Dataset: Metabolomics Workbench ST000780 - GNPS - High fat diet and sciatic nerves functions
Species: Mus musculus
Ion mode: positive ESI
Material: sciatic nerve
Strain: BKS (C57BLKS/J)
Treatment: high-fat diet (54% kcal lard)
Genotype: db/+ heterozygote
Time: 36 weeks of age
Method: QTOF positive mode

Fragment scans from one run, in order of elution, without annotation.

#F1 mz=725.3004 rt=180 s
MAIN PEAKS [above 25% of base peak]: 195.0349
OTHER PEAKS [below 25%]: 725.3066,395.2755,152.9835,603.2385,466.3389,116.9665

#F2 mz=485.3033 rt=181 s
MAIN PEAKS [above 25% of base peak]: 485.3026,461.2344,294.3152
OTHER PEAKS [below 25%]: 312.3233,100.1130,443.2228,192.9647,448.2379,346.9593,136.9322,461.2216,426.2625,364.9626,425.0730

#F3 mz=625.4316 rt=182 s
MAIN PEAKS [above 25% of base peak]: 505.2788,625.4340,565.2968,444.2259
OTHER PEAKS [below 25%]: 504.2674,237.0808,437.3234,527.3892,462.2394,59.0627,195.0347,431.1343,443.2316,504.2847

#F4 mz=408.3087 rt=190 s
MAIN PEAKS [above 25% of base peak]: 250.1775,408.3080,221.1745,266.1722
OTHER PEAKS [below 25%]: 362.3025,406.2918,81.0198,206.1513,178.1192,248.1616,220.1681,222.1826,192.1354,150.0905

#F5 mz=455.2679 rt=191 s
MAIN PEAKS [above 25% of base peak]: 321.2090,455.2697,395.2412
OTHER PEAKS [below 25%]: 339.2192,397.3197,377.2383,321.2474,195.0321,85.0295,342.9059,339.2751

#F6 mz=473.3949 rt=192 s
MAIN PEAKS [above 25% of base peak]: 473.3962,88.0770,195.0359,279.0932
OTHER PEAKS [below 25%]: 237.0834,116.9692,244.1904,59.0630,134.9822,413.1080,430.3095,390.9737,374.2919,152.9855

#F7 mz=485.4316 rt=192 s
MAIN PEAKS [above 25% of base peak]: 485.4330,100.1131,324.2280
OTHER PEAKS [below 25%]: 323.2272,384.2513,342.2339,83.0872,365.2412,383.2612,244.1947,425.2844,209.1720,384.2885,425.3280

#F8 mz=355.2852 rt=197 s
MAIN PEAKS [above 25% of base peak]: 355.2839,338.3512
OTHER PEAKS [below 25%]: 338.3319,310.3141,281.0081,266.9964,95.0861,72.0825,98.9835

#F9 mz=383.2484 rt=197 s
MAIN PEAKS [above 25% of base peak]: 323.2264
OTHER PEAKS [below 25%]: 383.2520,341.2365,324.2283

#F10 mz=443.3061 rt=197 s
MAIN PEAKS [above 25% of base peak]: 323.2250,309.2091,383.2460
OTHER PEAKS [below 25%]: 341.2324,327.2216,401.2564

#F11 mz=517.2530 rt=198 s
MAIN PEAKS [above 25% of base peak]: 517.2515,499.3636,232.9838,387.3005
OTHER PEAKS [below 25%]: 310.2777,250.9917,149.0713,148.8921,323.2295,202.1047,146.8733,457.2905,387.3220

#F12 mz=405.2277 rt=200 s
MAIN PEAKS [above 25% of base peak]: 405.2318,195.0347
OTHER PEAKS [below 25%]: 116.9673,323.2262,182.1693,195.0455,81.0720,241.0282,59.0617,387.2942,344.9856,298.0923,246.1881,387.3365

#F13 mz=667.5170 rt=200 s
MAIN PEAKS [above 25% of base peak]: 667.5211,323.2252,607.4947
OTHER PEAKS [below 25%]: 309.2087,383.2456,341.2312,195.0376,309.2269,473.3821,415.2711,626.0927,457.2158,409.2006

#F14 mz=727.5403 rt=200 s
MAIN PEAKS [above 25% of base peak]: 667.5205
OTHER PEAKS [below 25%]: 443.2679,323.2248,607.5002,309.2099,727.5367,383.2411,383.2609,668.5170,442.9904,441.9879

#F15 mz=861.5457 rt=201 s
MAIN PEAKS [above 25% of base peak]: 861.5501,517.2559,577.2736,503.2422
OTHER PEAKS [below 25%]: 801.5252,801.5007,521.2491,325.0298,232.9833,765.4814,577.3125,765.5055,676.6422,323.2249

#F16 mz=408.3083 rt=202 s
MAIN PEAKS [above 25% of base peak]: 250.1771,221.1753,408.3100,266.1733
OTHER PEAKS [below 25%]: 362.3052,81.0199,206.1489,220.1681,178.1202,164.1038,150.0884,192.1328,294.1674,94.0277

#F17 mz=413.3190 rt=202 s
MAIN PEAKS [above 25% of base peak]: 293.0035,413.3204,232.9814
OTHER PEAKS [below 25%]: 336.2893,250.9929,148.8872,294.2834,149.0755,100.1134,146.8739,353.0613,311.0139,219.0205,319.2659

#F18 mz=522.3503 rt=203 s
MAIN PEAKS [above 25% of base peak]: 195.0353,522.3539
OTHER PEAKS [below 25%]: 184.0693,116.9695,481.2070,104.1130,196.0416,152.9914

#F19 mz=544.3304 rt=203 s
MAIN PEAKS [above 25% of base peak]: 414.3206,526.3747
OTHER PEAKS [below 25%]: 413.3122,337.2961,544.3317,217.0177,413.3307,149.0733,295.2767,266.1463,342.1714,284.1460,350.3140,491.3683

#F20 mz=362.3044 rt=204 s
MAIN PEAKS [above 25% of base peak]: 327.2896,345.2994,253.2522
OTHER PEAKS [below 25%]: 271.2640,362.2992,85.1025,235.2438,260.9634,71.0875,57.0707,95.0851,123.1169,83.0866,241.9911

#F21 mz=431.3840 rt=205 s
MAIN PEAKS [above 25% of base peak]: 237.0818,195.0368,431.3809
OTHER PEAKS [below 25%]: 116.9664,244.1964,175.1489,161.0349,228.1896,95.0847,163.1445,134.9811,371.0550,59.0636,312.2959

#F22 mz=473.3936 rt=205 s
MAIN PEAKS [above 25% of base peak]: 473.3917,88.0762,195.0346
OTHER PEAKS [below 25%]: 279.0964,413.2613,116.9690,59.0632,353.2403,198.1875,173.1295,211.1719,87.0675,70.0763,237.0894

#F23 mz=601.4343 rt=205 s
MAIN PEAKS [above 25% of base peak]: 601.4304
OTHER PEAKS [below 25%]: 413.3171,525.3693,542.3304,541.2356,59.0617,481.2137,543.2517,543.3734,481.3101,463.2832,584.3300,539.2303,541.2659

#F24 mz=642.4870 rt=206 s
MAIN PEAKS [above 25% of base peak]: 413.3168,642.4779,543.3837,525.3669,336.2885
OTHER PEAKS [below 25%]: 582.3376,625.3646,525.4064,149.0741,259.1714,625.3382,527.4011

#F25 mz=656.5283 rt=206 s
MAIN PEAKS [above 25% of base peak]: 639.3143,639.4213,656.5291
OTHER PEAKS [below 25%]: 639.5101,583.3610,219.1736,595.2549,583.3794,527.3076,574.3853,583.2534,133.0845,421.2657,177.1131

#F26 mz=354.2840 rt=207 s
MAIN PEAKS [above 25% of base peak]: 103.0753,175.1317,100.1136,232.9812,101.0939,337.3139,195.0349,59.0514,294.0400
OTHER PEAKS [below 25%]: 62.0639,207.0259,336.3420,251.9962,233.9799

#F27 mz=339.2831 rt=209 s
MAIN PEAKS [above 25% of base peak]: 339.2878
OTHER PEAKS [below 25%]: 158.9959,98.9761,256.9645,219.0183,279.0460,219.0500,114.9598,195.0329,116.9697,132.9291,194.9220,322.3173,59.0615

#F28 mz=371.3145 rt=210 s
MAIN PEAKS [above 25% of base peak]: 195.0360,59.0623,116.9689,329.0096
OTHER PEAKS [below 25%]: 268.2647,184.8536,88.0752,353.0331,310.9920,268.9483,311.0070,129.0573,284.2928,268.9572

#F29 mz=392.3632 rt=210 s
MAIN PEAKS [above 25% of base peak]: 59.0630,149.0228,392.3628,150.0271
OTHER PEAKS [below 25%]: 271.9397,113.0583,280.1673,168.0361,71.0888,234.2017,262.1548,333.2745,100.1128,167.0313

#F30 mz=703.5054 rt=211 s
MAIN PEAKS [above 25% of base peak]: 703.5126
OTHER PEAKS [below 25%]: 662.3015,184.0715,643.3159,661.3232,695.0009,643.2778,503.2925,701.2794,685.5777,605.4707,363.2873,661.3044,686.5037

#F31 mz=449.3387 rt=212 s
MAIN PEAKS [above 25% of base peak]: 449.3373,432.3449,59.0615
OTHER PEAKS [below 25%]: 116.9670,414.3269,372.0789,195.0378,255.0022,372.9682,346.9288,303.0023

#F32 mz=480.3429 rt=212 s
MAIN PEAKS [above 25% of base peak]: 480.3421
OTHER PEAKS [below 25%]: 308.3310,462.3275,286.3073,339.2888,451.2979,326.3365,223.0726,207.0304,281.0497,406.3029,372.9696,439.3127,326.3509

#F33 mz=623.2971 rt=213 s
MAIN PEAKS [above 25% of base peak]: 623.2980
OTHER PEAKS [below 25%]: 59.0634,563.2619,371.0484,471.2342,195.0407,525.3785

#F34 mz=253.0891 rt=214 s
MAIN PEAKS [above 25% of base peak]: 195.0361,116.9683,59.0626
OTHER PEAKS [below 25%]: 253.0881,134.9780,152.9886,88.9375,114.9526

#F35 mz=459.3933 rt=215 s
MAIN PEAKS [above 25% of base peak]: 59.0625,100.1125,325.2302,323.2280,324.2259
OTHER PEAKS [below 25%]: 101.1154,371.1872,399.2643,343.2309,338.9653,259.0659,195.0408,397.2689,256.9638

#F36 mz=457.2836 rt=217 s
MAIN PEAKS [above 25% of base peak]: 457.2825,323.2266
OTHER PEAKS [below 25%]: 397.2623,341.2380,398.3379,85.0290,396.9961,232.9808

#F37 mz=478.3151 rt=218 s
MAIN PEAKS [above 25% of base peak]: 478.3214
OTHER PEAKS [below 25%]: 443.3197,100.1124,195.0376,155.1486,88.0799,419.2805,311.2980,221.0824,337.2741,419.3195

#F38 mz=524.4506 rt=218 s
MAIN PEAKS [above 25% of base peak]: 507.4136,339.2950,184.0723,524.4540,506.3527,464.2910
OTHER PEAKS [below 25%]: 104.1160,177.1119,507.4511,155.0120,89.0612,133.0818,464.2674,330.3256

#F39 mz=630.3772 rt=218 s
MAIN PEAKS [above 25% of base peak]: 630.3777,531.2706
OTHER PEAKS [below 25%]: 357.0684,373.1041,100.1128,119.0844,371.0950,355.0730,268.9965,447.1058,282.0523,281.0509,531.0273,372.1056

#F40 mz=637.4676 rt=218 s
MAIN PEAKS [above 25% of base peak]: 637.4667
OTHER PEAKS [below 25%]: 581.2363,579.4339,628.9536,525.1824,195.0346,577.4009,576.4128,496.4240,133.0836,71.0839,340.3608,279.1615,577.2738

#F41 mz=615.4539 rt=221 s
MAIN PEAKS [above 25% of base peak]: 615.4600,555.2463
OTHER PEAKS [below 25%]: 481.2105,606.9435,598.4775,495.2322,133.0854,555.3442,195.0346,430.9674,606.9664,416.2554,375.9692,341.3401

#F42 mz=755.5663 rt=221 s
MAIN PEAKS [above 25% of base peak]: 755.5697,663.5233,397.2722,681.5320,323.2229
OTHER PEAKS [below 25%]: 480.2760,341.3037,415.2642,498.2846,415.2807,489.3105,359.3134,738.5679,695.4067

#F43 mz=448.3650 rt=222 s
MAIN PEAKS [above 25% of base peak]: 413.3236,431.3358,341.3018,448.3591
OTHER PEAKS [below 25%]: 129.0540,383.3138,395.3137,267.2717,181.9500,147.0624,367.3348,430.4004,71.0881

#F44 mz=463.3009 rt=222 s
MAIN PEAKS [above 25% of base peak]: 381.2963
OTHER PEAKS [below 25%]: 403.2766,104.9934,329.2374,446.1358

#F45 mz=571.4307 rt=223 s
MAIN PEAKS [above 25% of base peak]: 571.4291
OTHER PEAKS [below 25%]: 562.9150,133.0842,372.2320,221.1391,89.0605,460.0158,177.1102,371.2144,111.1301,436.7907,428.2729,85.0986

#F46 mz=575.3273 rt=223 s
MAIN PEAKS [above 25% of base peak]: 217.0172,575.3195
OTHER PEAKS [below 25%]: 381.2963,515.3331,457.2754

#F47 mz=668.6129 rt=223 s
MAIN PEAKS [above 25% of base peak]: 310.3077,310.3246
OTHER PEAKS [below 25%]: 309.1994,310.1978,308.6909,275.2750,489.3449,504.8828,488.8427,192.9666,488.8612,488.8799,488.3464,184.1728

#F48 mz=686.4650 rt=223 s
MAIN PEAKS [above 25% of base peak]: 686.4670,279.1237,501.2418
OTHER PEAKS [below 25%]: 445.1790,557.3081,431.0756,310.3102,311.3062

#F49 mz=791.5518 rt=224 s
MAIN PEAKS [above 25% of base peak]: 791.5438,755.5674,681.5305,323.2246
OTHER PEAKS [below 25%]: 663.5209,397.2605,415.2731,433.2377,606.5504,341.2369,489.3075,607.4949

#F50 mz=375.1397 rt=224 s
MAIN PEAKS [above 25% of base peak]: 341.3064,359.3140,267.2705
OTHER PEAKS [below 25%]: 357.0446,217.0186

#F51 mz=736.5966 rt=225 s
MAIN PEAKS [above 25% of base peak]: 378.2895,557.4427,360.3187,359.3147,342.3082,361.3219,377.3448,341.3054
OTHER PEAKS [below 25%]: 376.3400,343.3104,378.3491,736.5955,323.2247,415.2726

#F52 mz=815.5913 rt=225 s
MAIN PEAKS [above 25% of base peak]: 457.2833,815.5906,755.5697,323.2251
OTHER PEAKS [below 25%]: 681.5329,397.2618,663.5197,415.2728,341.2349

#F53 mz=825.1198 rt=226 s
MAIN PEAKS [above 25% of base peak]: 466.8169,645.9694,531.2776,513.2676
OTHER PEAKS [below 25%]: 825.1156,457.2833,645.8957,467.3133,323.2518,323.2217,341.2401,307.2487,513.2478,645.9285

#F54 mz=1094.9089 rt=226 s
MAIN PEAKS [above 25% of base peak]: 557.4429,736.5961
OTHER PEAKS [below 25%]: 378.2893,557.9468,915.7499,376.3417,377.3429,360.3163,737.1006,735.6279,359.3122

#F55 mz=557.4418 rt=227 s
MAIN PEAKS [above 25% of base peak]: 378.2897,557.4426,323.2256
OTHER PEAKS [below 25%]: 415.2745,245.1587,223.0488,131.0007,341.2378,341.3025,397.2590

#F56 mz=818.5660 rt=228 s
MAIN PEAKS [above 25% of base peak]: 818.5651,460.2574
OTHER PEAKS [below 25%]: 323.2260,397.2619,755.5702,756.5769,758.5740,478.2705,459.2906,663.5284,681.5355,341.2332,415.2732

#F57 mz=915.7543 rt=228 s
MAIN PEAKS [above 25% of base peak]: 557.4429,378.2885
OTHER PEAKS [below 25%]: 736.5973,557.9481,557.2397

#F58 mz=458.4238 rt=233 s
MAIN PEAKS [above 25% of base peak]: 324.2291,100.1124,323.2248,458.4178
OTHER PEAKS [below 25%]: 398.2635,342.2392,83.0876,341.2398,396.3538,361.3376,456.8394,380.2575

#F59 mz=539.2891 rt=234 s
MAIN PEAKS [above 25% of base peak]: 479.2650,539.2835
OTHER PEAKS [below 25%]: 405.2278,213.0046,381.2990

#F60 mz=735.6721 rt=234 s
MAIN PEAKS [above 25% of base peak]: 359.3137,360.3173,342.3082,341.3048,376.3418,377.3450
OTHER PEAKS [below 25%]: 267.2668,268.2715,285.2786,286.2813,184.0744

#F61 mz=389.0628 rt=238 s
MAIN PEAKS [above 25% of base peak]: 195.0353,116.9678
OTHER PEAKS [below 25%]: 371.0526,389.0620,134.9782

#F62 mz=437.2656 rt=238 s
MAIN PEAKS [above 25% of base peak]: 256.9594,437.2597,304.9003,59.0632,100.1148
OTHER PEAKS [below 25%]: 149.0235,316.9991,101.1161,304.9305,150.0236,316.9758,298.8918,389.2272,379.2803

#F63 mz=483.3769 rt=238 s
MAIN PEAKS [above 25% of base peak]: 483.3789,284.1803,89.0569,392.2862,283.1745,130.1221,282.0502
OTHER PEAKS [below 25%]: 123.1180,466.3652,465.3874,103.0838,89.0767,302.9805,195.0420

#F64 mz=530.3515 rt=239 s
MAIN PEAKS [above 25% of base peak]: 195.0357
OTHER PEAKS [below 25%]: 530.3566,116.9689,134.9784

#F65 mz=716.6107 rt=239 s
MAIN PEAKS [above 25% of base peak]: 358.3077,381.2991

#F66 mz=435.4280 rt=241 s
MAIN PEAKS [above 25% of base peak]: 100.1133,435.4331
OTHER PEAKS [below 25%]: 314.9896,195.0359,83.0865,418.3504,375.2813,400.3532,375.0107,241.1040,326.3166,59.0636,400.3444,323.2226

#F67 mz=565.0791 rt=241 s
MAIN PEAKS [above 25% of base peak]: 371.0545
OTHER PEAKS [below 25%]: 195.0350,329.0067,565.0844,310.9959,353.0482,116.9680,268.9462,295.0034

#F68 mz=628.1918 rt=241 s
MAIN PEAKS [above 25% of base peak]: 371.1024,355.0701,628.1947,445.1197,223.0631
OTHER PEAKS [below 25%]: 281.0528,266.9978,429.0919,341.0188,297.0826,611.1636,593.1522,207.0326,73.0490

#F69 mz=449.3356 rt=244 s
MAIN PEAKS [above 25% of base peak]: 449.3382,59.0627
OTHER PEAKS [below 25%]: 414.3291,195.0363,368.3408,116.9687,342.3051,388.9718,238.9575

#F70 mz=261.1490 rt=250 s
MAIN PEAKS [above 25% of base peak]: 98.9762,158.9955,160.0041
OTHER PEAKS [below 25%]: 99.9800,160.0356,140.0011,180.9759,201.0604,200.0207,159.0308,244.1208,160.0157,141.0020,261.1523

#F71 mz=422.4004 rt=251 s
MAIN PEAKS [above 25% of base peak]: 369.3523,422.3988,387.3560,116.0558,405.2697,195.0316
OTHER PEAKS [below 25%]: 387.3288,117.0553,404.3841,215.1822,189.1611,257.9969,405.2571,175.1455

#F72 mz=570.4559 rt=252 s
MAIN PEAKS [above 25% of base peak]: 371.2257,177.0922,567.3648
OTHER PEAKS [below 25%]: 205.1176,553.4116,371.1964,133.0869,567.3883,539.3993,553.4260,133.0649,89.0583,535.1319,459.0188

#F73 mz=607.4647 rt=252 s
MAIN PEAKS [above 25% of base peak]: 607.4556,413.2739
OTHER PEAKS [below 25%]: 184.0710,217.0125,185.0758,301.1372,59.0623,217.0224,217.1125,196.0475,371.0578,217.0366,128.9554

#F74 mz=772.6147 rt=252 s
MAIN PEAKS [above 25% of base peak]: 772.6252,755.5801
OTHER PEAKS [below 25%]: 414.2709,437.3086,754.6381,754.6101,413.2696,413.2528,133.0869,495.4448,265.1674,184.0755,280.2541,592.5604

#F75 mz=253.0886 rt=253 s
MAIN PEAKS [above 25% of base peak]: 195.0359,116.9683,59.0627
OTHER PEAKS [below 25%]: 253.0892,134.9786,114.9525,88.9380,152.9906

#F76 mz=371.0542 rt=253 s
MAIN PEAKS [above 25% of base peak]: 195.0334,371.0510,116.9693,59.0639
OTHER PEAKS [below 25%]: 329.0096,129.0575,326.3404,116.9813,268.9447,252.9603,232.9741,353.0414,310.9959,268.2762

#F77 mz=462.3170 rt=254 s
MAIN PEAKS [above 25% of base peak]: 341.0149,445.1163,59.0631,429.0863
OTHER PEAKS [below 25%]: 325.0482,187.1430,341.3135,107.0884,181.0006,165.0905

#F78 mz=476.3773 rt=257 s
MAIN PEAKS [above 25% of base peak]: 126.0212,227.2028,171.1379,441.3266,459.2774,133.0852
OTHER PEAKS [below 25%]: 313.2721,458.3625,139.1258,459.2557,89.0647,195.0369,55.0662,337.2462

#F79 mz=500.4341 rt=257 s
MAIN PEAKS [above 25% of base peak]: 100.1129,500.4370,465.2896,374.9690
OTHER PEAKS [below 25%]: 346.9405,483.2987,337.2370,341.3092,441.3051,386.9943,440.2976,83.0877,351.2600

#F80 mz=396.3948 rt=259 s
MAIN PEAKS [above 25% of base peak]: 149.0242,379.2124,59.0627,396.3910
OTHER PEAKS [below 25%]: 249.0786,113.1318,261.1462,101.0589,71.0975,55.0560,100.1107,379.3047,309.0559,165.1620

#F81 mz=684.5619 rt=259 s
MAIN PEAKS [above 25% of base peak]: 684.5614
OTHER PEAKS [below 25%]: 667.5406,195.0345,429.0927,602.4093,507.3698,133.0824,177.1145,667.3716,341.0128,365.2435,59.0626,89.0610,624.4044

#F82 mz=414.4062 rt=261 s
MAIN PEAKS [above 25% of base peak]: 59.0620,414.4050
OTHER PEAKS [below 25%]: 293.0071,232.9862,100.1152,294.0046,88.0736,251.9943,148.8888,397.2862,396.3705,379.3334

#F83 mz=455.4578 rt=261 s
MAIN PEAKS [above 25% of base peak]: 100.1108,455.4561,356.3522,397.3260,414.2665
OTHER PEAKS [below 25%]: 232.9920,261.1078,62.0620,438.3842,438.3502,59.0623,150.0259,335.0426,83.0848

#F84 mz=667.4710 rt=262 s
MAIN PEAKS [above 25% of base peak]: 667.4633,580.4249
OTHER PEAKS [below 25%]: 431.3825,430.3939,59.0621,569.4232,195.0406,279.0924,552.5164,237.0830,632.4603,119.0860

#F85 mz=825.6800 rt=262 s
MAIN PEAKS [above 25% of base peak]: 541.3943,825.6724,808.6469
OTHER PEAKS [below 25%]: 291.2146,117.0901,808.6163,233.1790,808.6932,175.1306,349.2580,175.1397,217.0133,233.1641,231.1613

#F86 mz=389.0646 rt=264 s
MAIN PEAKS [above 25% of base peak]: 195.0357,116.9678
OTHER PEAKS [below 25%]: 371.0535,389.0630,134.9785

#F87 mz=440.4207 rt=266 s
MAIN PEAKS [above 25% of base peak]: 440.4147,59.0623
OTHER PEAKS [below 25%]: 423.2751,100.1157,423.3435,381.2982,180.9822,352.3578,423.3801,198.9848,423.3090,149.0303,149.0225,276.0359

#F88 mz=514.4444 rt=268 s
MAIN PEAKS [above 25% of base peak]: 514.4514,100.1133
OTHER PEAKS [below 25%]: 479.3549,415.2087,83.0931,55.0568,119.0948

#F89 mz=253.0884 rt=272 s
MAIN PEAKS [above 25% of base peak]: 195.0359,116.9681,59.0627
OTHER PEAKS [below 25%]: 253.0889,134.9788,152.9890,114.9523,88.9377

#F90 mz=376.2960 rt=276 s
MAIN PEAKS [above 25% of base peak]: 376.2909,341.3045,359.3153
OTHER PEAKS [below 25%]: 267.2680,374.2661,285.2808,256.9644,316.0001,341.2656,315.9924,95.0836,81.0733,57.0714,71.0857

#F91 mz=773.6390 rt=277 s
MAIN PEAKS [above 25% of base peak]: 436.3086,773.6376
OTHER PEAKS [below 25%]: 376.2866,184.0724,419.3170,454.3238
